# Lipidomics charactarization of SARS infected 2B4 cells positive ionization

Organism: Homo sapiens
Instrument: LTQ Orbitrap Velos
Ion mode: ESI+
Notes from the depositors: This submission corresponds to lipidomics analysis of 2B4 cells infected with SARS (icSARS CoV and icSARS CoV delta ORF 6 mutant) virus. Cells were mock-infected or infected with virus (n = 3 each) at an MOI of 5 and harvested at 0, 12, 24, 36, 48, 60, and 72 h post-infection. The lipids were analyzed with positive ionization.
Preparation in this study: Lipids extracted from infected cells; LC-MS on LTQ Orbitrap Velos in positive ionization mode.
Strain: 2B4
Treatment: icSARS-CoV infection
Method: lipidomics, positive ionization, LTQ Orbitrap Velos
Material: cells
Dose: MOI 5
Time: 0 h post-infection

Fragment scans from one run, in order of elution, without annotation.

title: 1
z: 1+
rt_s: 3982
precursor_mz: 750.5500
mz: [183.968,359.296,361.231,364.228,365.253,387.279,390.251,392.289,609.521,707.558,732.567]
intensity: [5,6,17,100,6,46,69,24,14,5,33]

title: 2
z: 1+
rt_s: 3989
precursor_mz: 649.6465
mz: [127.160,141.040,151.160,155.087,169.124,183.104,197.202,211.152,221.204,225.187,239.217,253.229,257.307,267.183,281.280,295.265,297.263,337.308,339.367,363.322,375.376,376.256,393.390,394.404,593.424,619.739,630.699,631.583,632.578]
intensity: [8,22,4,31,37,40,37,33,5,42,59,35,7,31,21,11,50,61,11,6,100,9,93,5,24,7,6,31,11]

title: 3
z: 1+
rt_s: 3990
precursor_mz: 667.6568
mz: [283.256,284.322,309.306,310.261,311.297,313.258,328.203,335.277,383.292,407.755,415.051,473.850,513.258,542.567,543.446,544.501,547.051,555.355,569.554,583.686,610.415,611.479,613.319,631.497,632.379,637.614,649.582,650.467,651.202,658.910,659.601]
intensity: [16,10,10,14,9,15,4,6,8,5,6,7,5,5,68,49,10,8,7,4,17,78,6,5,8,5,100,31,6,24,10]

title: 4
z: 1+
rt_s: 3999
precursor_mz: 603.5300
mz: [135.111,149.054,163.175,165.016,247.189,263.174,265.204,266.155,267.281,319.276,321.233,339.289,341.378,529.516,585.544,586.456]
intensity: [8,7,5,4,14,11,100,6,4,13,23,11,30,21,10,4]

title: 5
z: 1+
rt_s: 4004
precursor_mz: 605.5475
mz: [135.038,137.055,149.086,151.085,163.150,165.180,247.194,249.201,265.200,266.196,267.215,321.263,323.319,341.266,531.509,549.460,587.475,588.494,605.555]
intensity: [4,3,2,4,2,2,11,4,47,5,20,11,2,7,10,3,3,2,100]

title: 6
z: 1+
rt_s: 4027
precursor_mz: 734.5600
mz: [184.023,185.023,463.292,701.594,716.726,717.624,719.622]
intensity: [100,4,10,22,5,16,6]

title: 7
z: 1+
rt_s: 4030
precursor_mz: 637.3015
mz: [525.314,581.249,582.312,618.670,619.619,620.755,629.126]
intensity: [4,100,10,35,27,6,20]

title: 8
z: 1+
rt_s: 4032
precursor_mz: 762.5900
mz: [184.029,185.009,186.014,378.313,577.543,621.618]
intensity: [100,26,11,5,35,5]

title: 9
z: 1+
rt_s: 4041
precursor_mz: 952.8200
mz: [603.581,604.577,605.561,651.568,652.552,653.574,917.825,935.806]
intensity: [9,23,21,6,26,33,5,100]

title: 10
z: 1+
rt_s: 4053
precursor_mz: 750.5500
mz: [359.235,361.262,364.234,365.214,387.260,390.274,392.273,609.491,732.562]
intensity: [6,19,100,8,42,69,22,11,32]

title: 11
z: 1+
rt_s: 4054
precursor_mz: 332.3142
mz: [122.134,268.062,274.039,284.245,314.349,315.287]
intensity: [100,4,5,63,45,10]

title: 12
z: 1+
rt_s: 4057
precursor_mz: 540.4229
mz: [125.118,151.148,167.141,169.132,171.810,185.873,195.137,205.949,270.276,281.173,284.291,342.258,358.221,433.218,522.524,540.423]
intensity: [3,4,4,3,3,3,44,3,5,21,4,3,16,3,8,100]

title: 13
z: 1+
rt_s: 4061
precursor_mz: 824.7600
mz: [523.528,524.508,525.488,549.526,550.516,551.504,552.519,553.536,577.557,578.549,579.515,580.217,806.747,807.749]
intensity: [31,83,74,27,89,100,13,12,20,71,84,4,4,22]

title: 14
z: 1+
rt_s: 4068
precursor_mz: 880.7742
mz: [311.185,535.519,575.679,576.641,579.631,597.510,598.516,599.512,600.524,607.630,609.530,621.524,623.538,624.535,625.539,626.553,821.752,863.783,880.782]
intensity: [3,58,2,3,3,28,37,14,14,3,11,7,23,17,11,14,6,32,100]

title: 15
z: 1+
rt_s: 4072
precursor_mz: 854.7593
mz: [106.937,184.072,227.997,252.215,503.386,510.819,544.582,549.485,550.488,571.467,572.473,575.502,576.503,577.520,578.521,597.485,598.484,599.496,600.499,625.494]
intensity: [17,79,19,16,16,18,17,90,47,100,31,82,29,66,36,98,45,78,31,29]

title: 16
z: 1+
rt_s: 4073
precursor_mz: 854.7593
mz: [311.213,509.497,571.490,572.476,573.470,597.500,598.494,599.517,600.525,609.514,625.556,837.759,854.755]
intensity: [5,100,35,17,6,64,20,30,16,13,7,36,67]

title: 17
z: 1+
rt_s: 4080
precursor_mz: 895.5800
mz: [339.974,342.009,501.520,502.530,503.545,519.537,520.573,521.556,612.611,613.640,625.547,635.568,639.527,810.629,877.948,878.612]
intensity: [11,7,47,32,71,68,46,100,11,7,4,6,6,7,10,19]

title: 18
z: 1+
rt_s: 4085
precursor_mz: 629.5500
mz: [267.234,271.203,289.208,339.345,341.296,342.277,343.297,345.260,555.522,611.483,612.497]
intensity: [6,10,8,4,100,46,23,25,8,6,5]

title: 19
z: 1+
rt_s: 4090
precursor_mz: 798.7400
mz: [496.428,497.442,523.483,524.470,525.458,551.488,552.506,553.496]
intensity: [7,6,26,89,100,14,50,66]

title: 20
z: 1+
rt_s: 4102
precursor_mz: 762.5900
mz: [184.012,184.994,186.048,378.227,577.545]
intensity: [100,27,9,4,30]

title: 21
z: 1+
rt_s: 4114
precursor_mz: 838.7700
mz: [524.513,525.518,536.509,537.530,538.521,539.509,549.503,550.531,551.538,552.549,553.552,563.539,564.534,565.536,566.529,567.546,577.538,578.559,579.562,592.578,593.585,653.578,821.782]
intensity: [5,5,6,19,36,35,4,15,27,33,37,22,78,100,10,8,6,25,34,12,16,19,18]

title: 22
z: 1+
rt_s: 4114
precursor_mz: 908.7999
mz: [95.085,145.839,184.072,212.257,237.279,283.018,283.242,284.240,286.987,293.223,294.229,311.235,312.239,313.273,579.536,580.538,603.534,604.535,625.514,626.517,795.197,834.217,891.512]
intensity: [21,9,100,11,10,50,20,12,17,24,22,77,46,11,23,28,19,61,34,88,10,14,12]

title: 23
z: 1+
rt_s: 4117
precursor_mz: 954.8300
mz: [578.544,579.547,604.558,605.568,606.583,607.566,627.552,632.595,633.602,652.560,653.565,654.578,655.588,680.575,681.590,919.887,937.805]
intensity: [5,4,5,9,11,11,7,5,5,6,10,11,14,5,7,4,100]

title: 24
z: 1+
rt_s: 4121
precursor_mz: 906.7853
mz: [573.571,574.561,599.630,600.563,603.625,604.584,605.533,606.542,607.554,621.532,622.524,623.557,624.543,625.523,626.600,628.618,647.516,649.581,650.497,651.528,678.523,821.539,847.698,888.929,889.804]
intensity: [13,16,5,8,9,20,58,78,53,7,12,13,16,100,6,8,12,49,67,5,7,5,6,7,43]

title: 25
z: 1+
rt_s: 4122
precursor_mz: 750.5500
mz: [359.304,361.266,364.254,365.191,387.271,390.271,392.275,609.655,732.590]
intensity: [6,16,100,7,50,70,23,13,41]

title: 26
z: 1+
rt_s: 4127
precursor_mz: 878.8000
mz: [577.596,578.582,579.544,580.224,603.584,604.600,605.582,861.831]
intensity: [30,95,100,5,10,37,49,29]

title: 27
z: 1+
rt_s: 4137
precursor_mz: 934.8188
mz: [282.987,286.991,311.266,579.513,589.601,602.499,603.629,604.706,611.553,623.552,624.587,625.550,626.613,629.584,630.691,635.482,648.534,649.607,650.701,651.629,652.660,653.635,654.561,663.581,674.562,675.618,676.491,677.674,678.617,680.649,683.322,689.749,766.625,899.802,916.778,917.903]
intensity: [17,13,6,6,75,4,9,16,7,14,29,14,46,12,10,15,8,38,23,38,100,22,24,8,45,28,5,26,10,6,5,5,5,7,5,66]

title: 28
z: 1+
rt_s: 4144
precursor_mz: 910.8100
mz: [95.085,184.073,201.161,215.178,283.018,284.022,313.251,314.254,341.303,342.307,579.530,580.529,605.542,628.532,650.515]
intensity: [5,11,7,5,100,20,35,22,9,7,7,7,4,7,11]

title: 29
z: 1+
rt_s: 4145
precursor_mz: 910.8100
mz: [282.956,284.112,313.323,314.292,369.351,370.236,563.667,564.656,565.629,579.544,580.520,605.616,606.609,625.768,626.538,627.594,628.593,629.580,649.544,650.535,651.566,653.563,654.643,892.788,893.954]
intensity: [22,5,20,8,7,5,4,7,5,25,38,4,5,18,48,19,24,5,17,100,19,20,39,25,13]

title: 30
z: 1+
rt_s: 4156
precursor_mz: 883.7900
mz: [164.877,183.231,184.072,188.050,192.071,192.859,285.275,372.680,395.461,435.746,436.051,438.786,551.703,578.512,579.521,600.506,601.506,631.571]
intensity: [37,38,100,43,38,45,42,53,37,36,42,44,39,70,76,67,77,43]

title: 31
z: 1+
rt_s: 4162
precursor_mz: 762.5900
mz: [183.999,184.990,186.061,577.590]
intensity: [100,22,8,21]

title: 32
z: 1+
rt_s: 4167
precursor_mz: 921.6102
mz: [339.907,529.661,530.576,547.545,548.552,577.528,625.564,626.601,639.589,640.571,904.717,905.661]
intensity: [11,24,84,29,100,36,9,14,23,22,7,28]

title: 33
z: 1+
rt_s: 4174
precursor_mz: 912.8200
mz: [282.985,289.255,313.314,341.378,342.257,530.392,553.619,554.542,563.501,564.592,565.526,577.513,578.610,585.392,601.582,606.670,609.749,613.682,627.565,628.522,629.542,630.590,650.776,651.604,652.630,653.580,655.756,656.573,670.702,674.691,800.703,828.866,842.918,894.787,895.794,896.729]
intensity: [30,6,6,7,8,7,7,8,5,12,24,9,10,10,5,18,5,12,54,100,10,44,7,14,83,7,11,18,8,5,7,8,5,91,72,6]

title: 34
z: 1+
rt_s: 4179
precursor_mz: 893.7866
mz: [313.209,369.260,563.557,578.531,579.540,580.573,591.555,592.556,593.558,594.572,605.558,606.574,611.555,619.563,620.652,637.576,651.549,653.543,875.768,876.808]
intensity: [16,4,100,5,10,7,7,13,22,15,6,7,49,7,6,6,27,16,8,11]

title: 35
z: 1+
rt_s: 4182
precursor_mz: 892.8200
mz: [564.529,565.624,577.588,578.584,579.569,589.577,590.579,591.578,592.595,593.581,603.598,604.584,605.593,606.600,607.596,617.613,618.594,619.614,875.851]
intensity: [7,6,12,35,34,7,23,50,93,100,6,23,33,23,26,6,22,32,41]

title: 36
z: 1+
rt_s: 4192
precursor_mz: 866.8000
mz: [537.530,551.509,552.548,553.544,563.532,564.552,565.540,566.551,567.553,577.556,578.551,579.564,580.583,581.578,591.593,592.567,593.563,606.587,607.579,849.802]
intensity: [4,8,21,21,8,30,43,50,55,15,51,60,14,16,18,79,100,10,13,24]

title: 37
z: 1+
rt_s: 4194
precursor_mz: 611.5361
mz: [155.189,169.155,173.218,185.126,199.216,201.119,213.186,215.157,221.068,225.268,241.212,263.295,269.233,281.329,282.063,283.204,285.212,295.206,299.193,307.317,313.186,325.314,327.279,351.356,355.040,356.031,357.095,369.275,371.270,372.193,555.421,575.625,578.169,593.527,594.281,595.237]
intensity: [8,6,5,5,5,6,6,8,8,24,5,7,8,51,6,7,5,66,6,17,13,9,6,7,79,100,52,53,19,8,6,6,12,30,17,5]

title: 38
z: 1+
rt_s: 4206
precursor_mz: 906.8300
mz: [577.535,578.560,579.543,603.552,604.577,605.588,606.590,607.580,631.615,632.623,633.610,889.810]
intensity: [14,44,46,9,33,62,89,100,7,27,38,50]

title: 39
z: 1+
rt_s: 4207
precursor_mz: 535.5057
mz: [123.032,134.998,137.121,149.123,155.056,163.142,169.145,177.206,219.214,225.198,237.246,255.191,263.286,269.289,281.126,289.298,295.284,299.254,307.261,503.114,517.496,519.085,527.046]
intensity: [5,7,5,4,7,5,5,4,8,12,15,12,9,4,39,9,9,8,24,41,13,100,15]

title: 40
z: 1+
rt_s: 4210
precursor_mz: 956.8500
mz: [575.550,601.530,603.559,609.628,629.659,631.557,634.612,635.617,654.577,655.598,657.620,659.629,685.637,921.924,939.865]
intensity: [6,12,30,4,21,13,9,11,7,11,73,10,7,9,100]
